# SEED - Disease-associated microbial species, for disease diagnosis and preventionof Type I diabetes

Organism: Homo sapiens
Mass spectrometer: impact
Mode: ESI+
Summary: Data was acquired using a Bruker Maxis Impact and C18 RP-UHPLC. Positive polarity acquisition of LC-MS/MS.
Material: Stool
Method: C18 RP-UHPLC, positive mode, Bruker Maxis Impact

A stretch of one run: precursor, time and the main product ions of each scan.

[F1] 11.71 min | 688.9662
big peaks (over 30%): 686.8069 687.1417

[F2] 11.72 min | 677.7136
big peaks (over 30%): 337.1057 365.1379 677.7124
mid-size peaks (5 to 30%): 117.0919 158.9660 186.1251 226.9519 338.1083 351.2234 366.1423 380.2493 380.7494 389.2563 409.2694 409.7689 438.2901 438.7935 447.2981 467.3107 467.8161 496.3342 505.3364 525.3525 554.3780 674.4542 674.7000 675.4529 675.8505

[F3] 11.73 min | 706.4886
big peaks (over 30%): 686.8074 687.1422 687.4769 706.4891
mid-size peaks (5 to 30%): 226.9525 365.1378 687.8098 688.1445
small peaks (up to 5%): 158.9657 688.4718 688.7211 688.9691

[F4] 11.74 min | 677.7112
big peaks (over 30%): 337.1070 365.1382 677.7122
mid-size peaks (5 to 30%): 117.0923 226.9520 265.9654 313.1956 322.2039 338.1109 366.1426 380.2495 389.2545 409.2706 409.7691 438.2909 438.7887 447.2949 467.3123 467.8097 496.3345 525.3527 554.3724 554.8782 674.4537 674.9577 675.4581 675.6465 675.8569

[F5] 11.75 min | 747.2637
big peaks (over 30%): 747.2562
mid-size peaks (5 to 30%): 226.9522 270.9759 686.8093 687.1431 687.4705 687.8080 688.1481 706.1553 706.4940 706.8223 710.4745 710.7296 710.9787 731.2828 731.4916 732.7408 733.0023 733.2512 736.0018 736.2515 743.4965 743.7544 744.0037 744.2508 744.5001 744.7404 745.5028

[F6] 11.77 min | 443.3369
big peaks (over 30%): 443.3363
mid-size peaks (5 to 30%): 179.0702 389.1762
small peaks (up to 5%): 158.9640 259.0353 315.0977 441.3153

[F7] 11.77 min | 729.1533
big peaks (over 30%): 686.8071 687.1400 687.4791 706.1547 706.4887 706.8227 707.1591
mid-size peaks (5 to 30%): 226.9524 687.8101 699.7296 705.4799 705.8188 707.4879 710.4819 710.7345 710.9821 711.2327 711.4817 725.2494 725.4941 725.5938 725.7442 726.0031 726.5977
small peaks (up to 5%): 685.4493 688.1347 699.4689 727.5887

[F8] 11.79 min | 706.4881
big peaks (over 30%): 686.8068 687.1412 706.4888
mid-size peaks (5 to 30%): 226.9532 365.1376 687.4757 687.8096
small peaks (up to 5%): 90.9776 158.9651 366.1427 688.1447 688.4749 688.7192 688.9703 689.2192 689.4664

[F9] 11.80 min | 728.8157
big peaks (over 30%): 706.1555 706.4888 706.8237 707.1588
mid-size peaks (5 to 30%): 686.8087 687.1430 687.4750 705.4882 707.4905 710.4807 710.7344 710.9836 711.2322 724.9922 725.2452 725.4915 725.5948 725.7488 726.5923
small peaks (up to 5%): 687.8092 688.1417 705.8198 707.8248 713.8768 725.8317 725.9869 726.2418 726.4966

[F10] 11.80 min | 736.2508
big peaks (over 30%): 226.9532 687.1428 687.4746 687.8123 732.7460 736.2504
mid-size peaks (5 to 30%): 158.9654 265.9654 362.9240 686.8064 688.1475 699.4723 699.7257 699.9840 700.2265 706.1541 706.4887 711.1432 721.4894 721.7419 721.9894 722.2390 722.4876 732.4972 732.9969 733.2470 733.4919 733.7445

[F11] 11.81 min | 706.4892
big peaks (over 30%): 706.4889
mid-size peaks (5 to 30%): 686.8078 687.1419 687.4758 687.8104
small peaks (up to 5%): 90.9773 158.9649 226.9525 365.1385 688.1464 688.4685 688.7200 688.9699 689.2222

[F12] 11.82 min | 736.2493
big peaks (over 30%): 226.9533 687.1412 687.4760 687.8112 699.7249 736.2513
mid-size peaks (5 to 30%): 90.9784 158.9653 265.9632 686.8058 688.1397 699.4694 699.9803 706.1575 706.4862 706.8258 711.4772 721.4877 721.7355 721.9965 722.2310 722.4810 732.5044 732.7408 732.9991 733.2417 733.4963 733.7531

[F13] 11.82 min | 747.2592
big peaks (over 30%): 706.1553 706.4836 706.8210 747.2556
mid-size peaks (5 to 30%): 226.9530 686.8036 687.4816 687.8093 707.1568 710.7299 710.9932 711.4879 722.4807 731.2864 731.4822 731.6818 733.2410 733.4858 735.9902 743.5112 743.7495 743.9981 744.2531 744.4950 744.7499 744.8467 745.1753 745.4939

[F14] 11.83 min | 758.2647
big peaks (over 30%): 706.1552 706.4898 758.2627
mid-size peaks (5 to 30%): 226.9530 265.9639 686.8113 687.1371 687.4819 687.8069 706.8240 707.1577 721.9980 722.7412 724.9824 725.1597 725.2396 725.4926 725.7217 744.4993 746.9952 747.2541 749.0917 749.3005 755.0079 755.2533 755.5034 755.7520 755.8651

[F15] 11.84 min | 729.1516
big peaks (over 30%): 706.1541 706.4893 706.8231 707.1562
mid-size peaks (5 to 30%): 686.8051 687.1418 707.4922 725.4971 725.7451
small peaks (up to 5%): 687.4725 705.8124 707.8298 710.4815 710.7280 710.9863 711.2333 725.5884 725.9896 726.2515 726.5934

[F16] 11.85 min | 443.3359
big peaks (over 30%): 443.3361
mid-size peaks (5 to 30%): 129.9894 179.0703 315.0977 389.1678
small peaks (up to 5%): 158.9644 259.0344 337.1098 441.3259

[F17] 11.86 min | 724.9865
big peaks (over 30%): 706.1544 706.4904 706.8232
mid-size peaks (5 to 30%): 707.1578 707.4916 721.4925 721.7325 721.9847 722.2340 722.4866 724.9892
small peaks (up to 5%): 688.4682 688.7259 688.9756 705.8089 710.4810 710.7316 710.9798 721.8234 722.2813 722.6811 722.7313 722.8800

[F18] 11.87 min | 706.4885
big peaks (over 30%): 706.4884
small peaks (up to 5%): 158.9644 226.9517 365.1371 438.2905 686.8079 687.1407 687.4775 687.8132 688.4678 688.7191 688.9682 689.2145

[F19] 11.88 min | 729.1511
big peaks (over 30%): 706.1541 706.4882 706.8223 707.1567
mid-size peaks (5 to 30%): 707.4896 725.4969
small peaks (up to 5%): 687.1414 707.8262 710.4832 710.7338 710.9807 711.2286 725.7416 725.9944 726.5964

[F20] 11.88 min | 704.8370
big peaks (over 30%): 226.9528 687.1412
mid-size peaks (5 to 30%): 90.9778 158.9647 294.9377 362.9283 365.1378 409.2688 430.9152 438.2881 447.2944 467.3095 467.8174 496.3335 621.4172 679.4622 686.8064 687.4742 688.4680 688.7159 688.9664 689.2186 689.4710 702.9844
small peaks (up to 5%): 389.2529 505.3387 701.4858

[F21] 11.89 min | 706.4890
big peaks (over 30%): 706.4886
small peaks (up to 5%): 158.9650 226.9522 365.1380 686.8065 687.1398 687.4789 688.4635 688.7175 688.9683

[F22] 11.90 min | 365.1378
big peaks (over 30%): 90.9783 158.9652 365.1379
mid-size peaks (5 to 30%): 226.9538
small peaks (up to 5%): 105.0333 243.1019 363.1754 363.2210

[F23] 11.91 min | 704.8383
big peaks (over 30%): 226.9529 688.7188
mid-size peaks (5 to 30%): 90.9784 158.9654 294.9411 362.9259 365.1370 389.2500 409.2684 430.9168 438.2890 447.2966 496.3317 525.3502 679.4639 686.8091 687.1448 687.4802 688.4663 688.9693 689.2212 702.9710 703.2300

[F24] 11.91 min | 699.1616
big peaks (over 30%): 226.9519
mid-size peaks (5 to 30%): 117.0916 158.9649 313.1983 351.2252 362.9271 380.2486 389.2513 409.2711 409.7699 430.9128 438.2931 438.7929 447.2926 467.3137 467.8134 496.3326 505.3348 525.3494 554.3752 554.8816 583.3938 695.4769 695.7336 696.1406 696.4670 696.8012 697.4685

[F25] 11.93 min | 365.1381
big peaks (over 30%): 90.9783 158.9647 365.1378
mid-size peaks (5 to 30%): 226.9536
small peaks (up to 5%): 243.1014 363.2141

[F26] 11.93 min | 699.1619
big peaks (over 30%): 226.9529
mid-size peaks (5 to 30%): 117.0905 158.9654 351.2262 362.9276 371.2413 380.2467 389.2513 409.2697 409.7693 438.2917 438.7937 447.2980 467.3145 467.8139 496.3314 496.8340 505.3370 525.3509 525.8594 554.3705 679.4647 695.4871 695.7305 695.9830 696.0707 696.4592 696.9624

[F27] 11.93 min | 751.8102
big peaks (over 30%): 706.1572 706.4884 706.8217 707.1595
mid-size peaks (5 to 30%): 703.5276 707.4965 735.9968 736.2484 736.4946 736.7513 749.5100 749.8458 750.1782
small peaks (up to 5%): 158.9672 704.5284 706.2600 706.4045 707.8278 733.2332 737.0138 740.2889 748.0031 748.2639 748.4999 748.6921 748.9013 749.0970 749.2967

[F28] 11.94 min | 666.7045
big peaks (over 30%): 226.9528 663.4651 666.7071
mid-size peaks (5 to 30%): 90.9781 158.9660 327.1999 362.9303 652.6992 662.6167 663.5544 663.6007 663.6965 663.9482 664.1932 664.4626 664.5405 664.6135
small peaks (up to 5%): 652.4324

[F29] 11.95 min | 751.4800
big peaks (over 30%): 706.1547 706.4880 706.8240
mid-size peaks (5 to 30%): 703.5272 707.1608 707.4896 736.0009 736.2510 736.5017 736.7451 747.5031 747.7548 748.0097 749.5121 749.8444
small peaks (up to 5%): 704.5333 706.0332 722.6784 725.5027 737.0060 740.0931 740.4911 748.2580 748.5054 748.6867 748.8962 749.0974 749.2877

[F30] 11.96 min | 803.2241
big peaks (over 30%): 783.5428 783.8802 784.2139 803.2256
mid-size peaks (5 to 30%): 158.9671 226.9524 783.7905 784.0283 784.2888 784.5496 784.8867
small peaks (up to 5%): 90.9800 362.9241 430.9178 706.1489 706.4867 758.2648 758.5158 769.0145 769.2665 770.0143 784.7852 785.2232 791.5295 792.0177 799.5480 801.5248

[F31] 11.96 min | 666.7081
big peaks (over 30%): 226.9533 663.4655 664.4720 666.7051
mid-size peaks (5 to 30%): 90.9796 158.9655 642.0924 642.4482 652.6875 663.5572 663.7064 663.9416 664.6007
small peaks (up to 5%): 256.9696 430.9158

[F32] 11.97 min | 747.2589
big peaks (over 30%): 706.1541 706.4886 706.8267 747.2578
mid-size peaks (5 to 30%): 226.9542 703.5283 707.1569 707.4868 731.4820 731.8892 744.5013
small peaks (up to 5%): 158.9651 704.5340 710.7280 710.9826 713.9926 714.7386 725.4973 725.8412 731.2906 731.6851 735.9891 736.2459 743.4933 744.2413 744.7383 745.1840 745.5864

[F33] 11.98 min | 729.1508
big peaks (over 30%): 706.1538 706.4884 706.8226 707.1569
mid-size peaks (5 to 30%): 707.4911 725.4943
small peaks (up to 5%): 707.8246 725.7449 725.8335 726.1691

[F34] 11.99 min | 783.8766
big peaks (over 30%): 783.8795
mid-size peaks (5 to 30%): 780.5259
small peaks (up to 5%): 226.9523 243.9447 362.9313 496.3402 706.1497 706.4855 706.8208 707.1600 747.0085 747.2581 747.5051 747.7533 769.0172 769.2706 769.5208 769.7704 770.0156 780.0198 780.2769 780.3557 780.7777 781.0253 781.2801 781.5444 781.7756 782.0308

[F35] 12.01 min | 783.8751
big peaks (over 30%): 783.8777
mid-size peaks (5 to 30%): 780.5231
small peaks (up to 5%): 158.9629 226.9524 243.9428 409.2646 438.2920 467.3149 706.1508 706.4895 706.8209 707.1544 747.0114 747.2552 747.5110 747.7509 748.0135 769.0218 769.2725 769.5194 769.7686 770.0086 780.0222 780.2737 780.7736 781.0276 781.2776 782.2766

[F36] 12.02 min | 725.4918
big peaks (over 30%): 706.1531 706.4883 706.8223
mid-size peaks (5 to 30%): 707.1569 707.4911 725.4963
small peaks (up to 5%): 722.4875 722.6782

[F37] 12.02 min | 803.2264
big peaks (over 30%): 783.5433 783.8775 803.2255
mid-size peaks (5 to 30%): 226.9514 783.7739 784.0329 784.2124 784.2715 784.5448
small peaks (up to 5%): 158.9659 265.9609 362.9237 706.1545 706.4930 706.8223 758.2648 758.5048 769.0216 769.2692 769.5118 773.2681 783.6691 784.1024 784.8790 785.2195 791.2821 791.7806 799.9062

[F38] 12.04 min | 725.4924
big peaks (over 30%): 706.1533 706.4883 706.8226
mid-size peaks (5 to 30%): 707.1568 707.4911 725.4962
small peaks (up to 5%): 722.4799 722.6834

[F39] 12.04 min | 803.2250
big peaks (over 30%): 783.8766 803.2270
mid-size peaks (5 to 30%): 226.9507 783.5414 783.7780 784.0319 784.2136 784.5416
small peaks (up to 5%): 158.9660 265.9648 362.9283 430.9124 706.1541 706.4869 707.1592 747.5097 758.5150 769.2695 769.5203 769.7704 772.7699 784.2869 784.8123 784.8785 785.2060 791.2675 791.7991 801.5636

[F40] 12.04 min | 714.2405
big peaks (over 30%): 699.9689 710.7281 710.9758 711.2290 711.4822 711.8192 714.2348
mid-size peaks (5 to 30%): 158.9646 226.9519 265.9642 389.2491 399.2113 621.4286 677.4641 677.7117 695.4719 699.4816 699.7263 700.2194 700.4719 700.7222 705.2797 710.4768 710.8112 711.1434 711.7230 712.1513 712.4840

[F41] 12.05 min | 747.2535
big peaks (over 30%): 706.1549 706.4861 706.8224 747.2570
mid-size peaks (5 to 30%): 158.9651 226.9536 703.5268 704.5311 707.1603 707.4862 714.2375 714.4644 725.5027 725.8318 726.1675 726.5096 731.6829 736.0102
small peaks (up to 5%): 90.9770 722.6892 724.8202 725.1616 731.2880 743.4980 743.8293 744.2468 744.5151 744.7537

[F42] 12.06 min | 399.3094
big peaks (over 30%): 399.3100
mid-size peaks (5 to 30%): 129.9877

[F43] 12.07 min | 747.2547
big peaks (over 30%): 706.1525 706.4867 706.8224 747.2547
mid-size peaks (5 to 30%): 226.9527 703.5213 704.5345 707.1554 707.4921 713.9812 714.4860 725.4983 725.8360 726.1697 726.5010 743.5145
small peaks (up to 5%): 706.7485 714.2264 722.4785 722.8723 724.8261 725.1606 731.0877 731.2829 731.4847 736.0117 744.5131 745.4991

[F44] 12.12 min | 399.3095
big peaks (over 30%): 399.3102
mid-size peaks (5 to 30%): 129.9872
small peaks (up to 5%): 380.3236

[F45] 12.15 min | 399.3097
big peaks (over 30%): 399.3086
mid-size peaks (5 to 30%): 129.9873
